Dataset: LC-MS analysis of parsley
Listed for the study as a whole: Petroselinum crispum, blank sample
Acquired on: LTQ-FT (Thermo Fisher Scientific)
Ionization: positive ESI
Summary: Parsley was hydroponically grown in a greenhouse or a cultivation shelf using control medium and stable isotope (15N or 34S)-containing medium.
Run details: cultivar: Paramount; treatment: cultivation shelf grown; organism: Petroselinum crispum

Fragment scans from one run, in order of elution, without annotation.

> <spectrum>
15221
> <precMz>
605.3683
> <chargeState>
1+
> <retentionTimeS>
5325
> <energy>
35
ProductMz|INTENSITY
229.1120|240
299.2244|140
323.2875|130
341.2908|351
359.3125|270
415.3730|119
433.2745|245
531.4866|143
569.3818|475
587.3190|999

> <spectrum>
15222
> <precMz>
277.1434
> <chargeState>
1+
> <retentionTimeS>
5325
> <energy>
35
ProductMz|INTENSITY
83.0285|999
149.0181|227
163.1559|184
195.0984|203
217.2053|198
231.1462|323
233.1504|271
235.1599|826
241.1909|280
259.1409|777

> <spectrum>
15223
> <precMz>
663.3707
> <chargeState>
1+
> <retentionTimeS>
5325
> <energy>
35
ProductMz|INTENSITY
413.2724|244
414.3506|45
491.3794|999
492.3773|306
607.3441|24
645.5153|11
646.5474|35

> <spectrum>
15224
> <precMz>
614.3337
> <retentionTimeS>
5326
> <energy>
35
ProductMz|INTENSITY
389.4684|154
479.4865|143
510.2901|175
567.5841|153
568.4608|177
569.8076|165
578.1827|190
579.3609|243
595.3643|946
596.3925|999

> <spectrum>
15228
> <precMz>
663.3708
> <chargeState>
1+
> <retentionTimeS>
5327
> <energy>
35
ProductMz|INTENSITY
413.2479|233
414.3571|48
491.3845|999
492.3627|313
607.4629|15
646.5499|39

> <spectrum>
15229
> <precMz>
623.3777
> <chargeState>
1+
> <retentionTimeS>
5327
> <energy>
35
ProductMz|INTENSITY
227.1760|139
309.2570|195
371.2997|183
479.4675|115
564.3931|106
565.4424|169
569.4055|102
587.5456|240
605.4732|999
606.4224|615

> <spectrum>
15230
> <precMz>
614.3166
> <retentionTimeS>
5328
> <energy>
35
ProductMz|INTENSITY
253.1258|136
510.1840|164
546.8272|147
552.2851|143
567.9968|235
577.2057|166
578.4431|303
595.4662|999
596.3621|890
597.5296|244

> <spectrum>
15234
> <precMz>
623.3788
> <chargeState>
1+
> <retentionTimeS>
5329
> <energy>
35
ProductMz|INTENSITY
226.9798|177
307.3115|142
309.2607|230
371.1429|264
461.6974|119
479.4826|184
569.5789|158
587.4644|230
605.4411|999
606.4638|772

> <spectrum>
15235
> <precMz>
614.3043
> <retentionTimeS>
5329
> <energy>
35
ProductMz|INTENSITY
425.1773|141
516.4774|125
553.4158|155
564.0119|186
565.2767|117
567.2880|153
568.5284|121
579.1196|187
595.5182|999
596.5135|597

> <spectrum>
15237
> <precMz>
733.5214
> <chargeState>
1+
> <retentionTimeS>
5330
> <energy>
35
ProductMz|INTENSITY
390.7892|379
439.3117|346
519.5523|299
525.5231|467
535.5045|345
599.4806|813
689.5175|256
697.3668|861
714.8334|261
715.4952|999

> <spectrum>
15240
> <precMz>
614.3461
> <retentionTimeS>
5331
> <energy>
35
ProductMz|INTENSITY
371.3593|191
521.8312|160
568.8086|271
573.1100|220
578.4254|210
579.3877|212
595.5657|942
596.5350|999
597.3319|164
605.0895|212

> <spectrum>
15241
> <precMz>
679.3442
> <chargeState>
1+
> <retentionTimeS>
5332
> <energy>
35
ProductMz|INTENSITY
286.0965|154
301.1975|999
491.4836|70
505.4241|78
508.4020|179
509.3887|111
549.1295|673
595.0960|105
662.5012|101
663.6141|563

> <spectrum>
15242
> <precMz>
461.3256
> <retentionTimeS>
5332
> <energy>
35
ProductMz|INTENSITY
229.1503|101
279.2930|144
289.3622|69
297.1426|113
351.3663|273
369.3451|578
387.3579|136
405.4553|79
442.4990|76
443.4124|999

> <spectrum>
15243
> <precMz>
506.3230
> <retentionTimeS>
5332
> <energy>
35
ProductMz|INTENSITY
291.3035|52
334.2350|26
365.3846|830
445.3843|14
447.4163|14
460.4928|16
470.4361|18
475.1177|12
488.2513|999
489.2127|51

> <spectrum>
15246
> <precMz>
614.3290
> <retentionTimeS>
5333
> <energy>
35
ProductMz|INTENSITY
353.4390|124
441.1500|162
503.6147|139
555.2121|137
568.2938|216
577.7124|316
581.5334|167
595.4753|999
596.5407|542
597.4600|141

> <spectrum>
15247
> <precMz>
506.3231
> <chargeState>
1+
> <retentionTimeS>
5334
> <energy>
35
ProductMz|INTENSITY
155.0117|16
273.3391|17
291.3525|67
334.3527|17
346.9214|22
365.3551|704
445.1385|45
447.4671|19
488.2757|999
489.3063|17

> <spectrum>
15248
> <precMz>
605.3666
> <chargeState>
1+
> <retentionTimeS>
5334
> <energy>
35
ProductMz|INTENSITY
229.2069|283
341.2582|474
359.1742|350
415.3429|291
433.3216|484
547.4328|477
569.3788|358
570.4671|295
587.4836|999
588.4179|525

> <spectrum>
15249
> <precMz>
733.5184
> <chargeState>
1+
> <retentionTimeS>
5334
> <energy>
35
ProductMz|INTENSITY
221.1604|212
325.1298|309
519.4384|407
525.4671|192
535.4294|226
561.4207|180
599.2132|296
695.4202|381
697.3278|732
715.4317|999

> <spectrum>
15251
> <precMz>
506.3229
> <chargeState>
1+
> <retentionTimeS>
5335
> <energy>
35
ProductMz|INTENSITY
291.3288|51
347.3468|16
365.3687|764
445.1621|50
447.2112|15
460.3731|21
470.5064|10
475.3704|13
488.2569|999
489.1112|21

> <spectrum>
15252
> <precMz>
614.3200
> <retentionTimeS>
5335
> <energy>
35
ProductMz|INTENSITY
458.2139|142
485.6921|133
553.5167|130
554.8289|120
565.8160|127
577.3294|118
582.2366|116
595.4893|774
596.4314|999
597.4800|267

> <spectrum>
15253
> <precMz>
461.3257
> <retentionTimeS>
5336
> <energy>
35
ProductMz|INTENSITY
193.0552|74
229.1353|97
279.1176|289
289.3126|73
297.3326|204
351.3222|272
363.4155|116
369.3474|459
387.2836|123
443.3050|999

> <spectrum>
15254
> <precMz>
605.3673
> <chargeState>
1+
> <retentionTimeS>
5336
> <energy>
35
ProductMz|INTENSITY
229.1519|307
341.2292|496
355.2907|292
359.3055|303
433.3578|525
547.3304|378
569.3188|387
570.4652|251
587.4316|999
588.4824|540

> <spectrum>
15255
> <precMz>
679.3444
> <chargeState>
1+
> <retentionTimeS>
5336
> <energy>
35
ProductMz|INTENSITY
286.1542|104
301.1116|999
491.2383|141
508.2828|82
509.4604|88
549.1745|541
595.0879|67
621.4999|95
662.8077|105
663.4913|639

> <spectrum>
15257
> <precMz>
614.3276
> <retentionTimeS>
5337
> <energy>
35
ProductMz|INTENSITY
407.6887|124
483.4412|196
528.7440|202
546.6105|132
554.0294|273
577.3777|166
578.6561|145
595.4389|999
596.4780|693
597.4104|172

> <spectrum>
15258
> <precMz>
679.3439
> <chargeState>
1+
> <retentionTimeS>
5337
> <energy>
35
ProductMz|INTENSITY
285.9347|95
301.0845|999
453.2988|59
491.4760|84
508.4160|161
509.3775|64
549.1828|602
621.5639|59
662.6532|189
663.5005|469

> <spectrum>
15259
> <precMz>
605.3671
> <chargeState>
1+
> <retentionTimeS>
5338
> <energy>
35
ProductMz|INTENSITY
229.2395|324
323.3538|321
341.2723|566
355.2884|373
359.2173|461
433.2977|442
547.4138|443
569.5518|431
587.4562|999
588.4741|509

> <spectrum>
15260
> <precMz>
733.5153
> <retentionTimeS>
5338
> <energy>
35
ProductMz|INTENSITY
381.2709|291
439.3763|446
455.2930|420
519.5342|379
525.4456|364
599.4124|999
619.4188|332
697.5408|617
715.0472|722
715.7407|943

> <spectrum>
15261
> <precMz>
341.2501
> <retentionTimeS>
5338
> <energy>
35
ProductMz|INTENSITY
121.0390|22
135.0800|25
143.0180|21
157.1073|23
173.0035|32
211.1806|28
247.2796|38
299.1212|26
305.3710|30
323.2454|999

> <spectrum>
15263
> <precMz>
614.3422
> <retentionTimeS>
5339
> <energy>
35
ProductMz|INTENSITY
307.1163|130
413.4034|225
467.3735|131
511.5142|169
567.4845|174
577.4492|266
585.6378|163
595.3864|989
596.3239|999
597.4514|203

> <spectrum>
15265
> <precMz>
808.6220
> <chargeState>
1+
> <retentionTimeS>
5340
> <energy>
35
ProductMz|INTENSITY
313.3307|182
403.4141|13
419.4391|199
437.3693|22
496.5337|999
582.2048|14
762.7519|13
773.5952|13
789.9208|20
790.6854|34

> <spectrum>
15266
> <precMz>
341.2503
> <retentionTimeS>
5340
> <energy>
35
ProductMz|INTENSITY
121.0982|24
135.1001|19
143.0622|18
149.0502|19
157.0063|36
169.0394|22
183.0583|18
211.1920|24
305.3029|45
323.2371|999

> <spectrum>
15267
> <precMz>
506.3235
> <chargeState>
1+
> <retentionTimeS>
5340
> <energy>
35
ProductMz|INTENSITY
292.2856|36
335.3469|38
365.3176|304
366.4297|565
446.3862|42
447.5099|65
449.3868|34
475.3338|37
488.3120|383
489.3593|999

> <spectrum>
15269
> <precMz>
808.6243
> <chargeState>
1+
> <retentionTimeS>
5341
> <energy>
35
ProductMz|INTENSITY
313.3439|79
419.3457|186
478.4329|15
496.4897|999
625.5491|12
627.2123|11
790.6486|43

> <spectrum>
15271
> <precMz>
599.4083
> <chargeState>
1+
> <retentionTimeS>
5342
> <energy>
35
ProductMz|INTENSITY
221.1844|221
281.3006|91
299.2744|74
387.4130|76
391.2577|141
507.4888|999
553.4841|113
563.4350|103
580.9300|210
581.5868|758

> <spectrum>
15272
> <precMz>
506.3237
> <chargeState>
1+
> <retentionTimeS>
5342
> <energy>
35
ProductMz|INTENSITY
311.3116|27
325.2122|25
335.2287|23
337.3991|49
366.4375|508
373.2692|24
446.0669|64
449.2380|35
488.3136|278
489.3877|999

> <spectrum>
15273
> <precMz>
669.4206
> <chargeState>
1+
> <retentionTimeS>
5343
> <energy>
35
ProductMz|INTENSITY
243.2315|273
347.3484|329
435.4286|395
545.2713|268
557.6060|999
597.4897|399
599.6107|418
623.3922|430
650.7065|290
651.3904|991

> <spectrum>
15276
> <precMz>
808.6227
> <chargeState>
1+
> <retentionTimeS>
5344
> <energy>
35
ProductMz|INTENSITY
313.3843|105
419.4394|188
478.5587|15
496.4958|999
790.6344|55

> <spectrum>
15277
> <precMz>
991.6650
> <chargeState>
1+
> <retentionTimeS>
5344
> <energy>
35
ProductMz|INTENSITY
478.3524|303
496.4580|999
510.4992|62
517.0637|14
599.4404|74
679.5073|15
695.2881|19
833.5796|13
932.5759|10
973.7207|29

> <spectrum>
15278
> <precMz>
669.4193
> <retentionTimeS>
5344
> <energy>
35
ProductMz|INTENSITY
419.2657|416
435.3879|318
539.6426|358
557.3973|637
597.7735|420
604.5605|336
623.4355|370
650.7487|833
651.6501|999
652.5472|322

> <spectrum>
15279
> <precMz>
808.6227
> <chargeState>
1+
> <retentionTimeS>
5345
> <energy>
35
ProductMz|INTENSITY
313.2796|79
419.3895|137
420.3845|82
437.4742|18
478.3877|24
496.4322|999
497.5063|319
721.3011|12
790.8337|10
791.6882|32

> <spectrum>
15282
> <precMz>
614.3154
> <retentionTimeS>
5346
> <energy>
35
ProductMz|INTENSITY
283.1850|197
503.3553|211
539.6533|193
553.5172|191
565.5391|191
568.6181|220
569.6741|218
578.7219|182
595.3353|993
596.4379|999

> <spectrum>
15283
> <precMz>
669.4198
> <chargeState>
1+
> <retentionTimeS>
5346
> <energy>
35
ProductMz|INTENSITY
391.2320|190
419.5063|304
557.3755|300
597.5359|545
599.5596|465
608.7082|300
609.4521|200
623.4203|256
650.8245|481
651.5490|999

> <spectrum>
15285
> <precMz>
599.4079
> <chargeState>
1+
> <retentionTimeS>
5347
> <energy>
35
ProductMz|INTENSITY
221.1207|416
373.2518|106
387.3416|99
391.2234|166
441.3439|114
506.8741|151
507.5418|999
563.3107|177
580.6750|278
581.4378|843

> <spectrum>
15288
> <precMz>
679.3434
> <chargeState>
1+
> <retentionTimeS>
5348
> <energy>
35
ProductMz|INTENSITY
359.1550|201
464.0990|190
491.4260|236
507.2646|999
589.5323|223
605.3965|191
647.3491|233
648.2780|176
660.6494|793
661.5654|822

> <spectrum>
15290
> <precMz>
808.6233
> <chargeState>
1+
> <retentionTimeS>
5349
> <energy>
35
ProductMz|INTENSITY
313.2798|88
419.3844|161
420.3921|41
437.3718|15
496.4719|999
497.5039|334
790.5894|17
791.4814|25

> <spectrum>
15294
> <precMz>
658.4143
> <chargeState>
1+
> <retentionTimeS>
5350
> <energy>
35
ProductMz|INTENSITY
461.5009|219
473.2758|82
517.3509|726
560.5786|90
567.4017|99
597.5059|94
612.4216|92
622.2955|107
640.4496|999
641.6481|134

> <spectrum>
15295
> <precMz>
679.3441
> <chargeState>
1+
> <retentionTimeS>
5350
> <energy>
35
ProductMz|INTENSITY
348.3805|258
367.1392|219
491.3757|233
507.4355|714
541.1063|228
591.3671|406
634.3251|276
647.5355|519
660.9229|693
661.5886|999

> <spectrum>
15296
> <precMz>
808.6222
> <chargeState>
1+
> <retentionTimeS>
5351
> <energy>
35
ProductMz|INTENSITY
313.3476|66
419.4146|153
420.4177|63
437.2360|22
496.4713|999
497.5106|366
773.8359|10
790.6617|14
791.6266|49

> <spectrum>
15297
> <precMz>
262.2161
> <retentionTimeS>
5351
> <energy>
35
ProductMz|INTENSITY
104.9736|532
121.9806|999
123.0673|18

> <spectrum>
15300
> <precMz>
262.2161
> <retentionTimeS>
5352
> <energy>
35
ProductMz|INTENSITY
104.9707|526
121.9846|999
123.0521|15
244.1821|11

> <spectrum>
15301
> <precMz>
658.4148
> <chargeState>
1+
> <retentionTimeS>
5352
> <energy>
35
ProductMz|INTENSITY
460.4026|82
461.4634|179
517.4915|898
560.5811|79
599.3504|192
600.5939|120
614.4460|102
639.8159|227
640.5468|999
641.2355|202

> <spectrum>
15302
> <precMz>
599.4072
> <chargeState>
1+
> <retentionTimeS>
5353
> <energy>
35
ProductMz|INTENSITY
221.1481|377
299.3555|110
373.3192|81
391.3112|124
423.3699|87
427.3597|81
507.4103|999
563.6319|146
580.6390|216
581.4837|925

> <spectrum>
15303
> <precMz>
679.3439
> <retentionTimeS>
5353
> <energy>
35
ProductMz|INTENSITY
250.9643|210
492.0650|237
507.4643|374
621.6722|278
629.5277|206
633.1210|293
634.8466|237
647.2653|458
660.6423|623
661.5054|999

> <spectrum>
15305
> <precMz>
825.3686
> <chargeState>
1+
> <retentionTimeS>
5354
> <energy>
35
ProductMz|INTENSITY
271.0578|999
313.2965|43
379.0954|36
387.1696|22
512.4506|118
513.5939|23
657.4415|27
675.3356|59
693.3093|636
806.7332|36

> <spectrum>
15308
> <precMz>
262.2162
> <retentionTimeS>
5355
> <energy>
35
ProductMz|INTENSITY
104.9970|543
122.0027|999
123.0640|12
244.1158|14

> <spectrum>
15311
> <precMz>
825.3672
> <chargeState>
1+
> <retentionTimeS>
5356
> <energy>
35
ProductMz|INTENSITY
271.1230|999
313.1833|17
379.1588|25
387.3279|17
512.3681|92
513.4147|16
675.2251|49
693.3755|610
806.5147|21
807.5538|32

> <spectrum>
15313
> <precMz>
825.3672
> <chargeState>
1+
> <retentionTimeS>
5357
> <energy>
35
ProductMz|INTENSITY
271.0576|999
272.1639|137
313.0981|27
369.3951|17
403.1144|17
513.5522|17
675.4569|31
693.3095|595
694.2816|277
807.5401|28

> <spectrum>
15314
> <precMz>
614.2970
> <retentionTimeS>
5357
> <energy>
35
ProductMz|INTENSITY
361.3221|133
387.2556|144
411.3196|173
531.7227|166
546.9131|179
577.4915|216
590.9006|134
595.6180|999
596.4106|393
597.3641|212

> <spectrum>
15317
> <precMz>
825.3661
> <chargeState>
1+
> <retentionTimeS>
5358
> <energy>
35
ProductMz|INTENSITY
271.0713|999
313.0930|40
379.1483|24
403.1855|22
512.5365|48
513.6013|21
657.4802|13
675.4102|64
693.2968|569
807.1816|29

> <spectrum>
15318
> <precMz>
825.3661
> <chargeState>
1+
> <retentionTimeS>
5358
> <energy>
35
ProductMz|INTENSITY
271.0346|999
272.0473|112
313.1688|27
379.1607|15
403.1714|24
513.5366|16
675.4408|50
693.3340|504
694.4169|142
807.4501|17
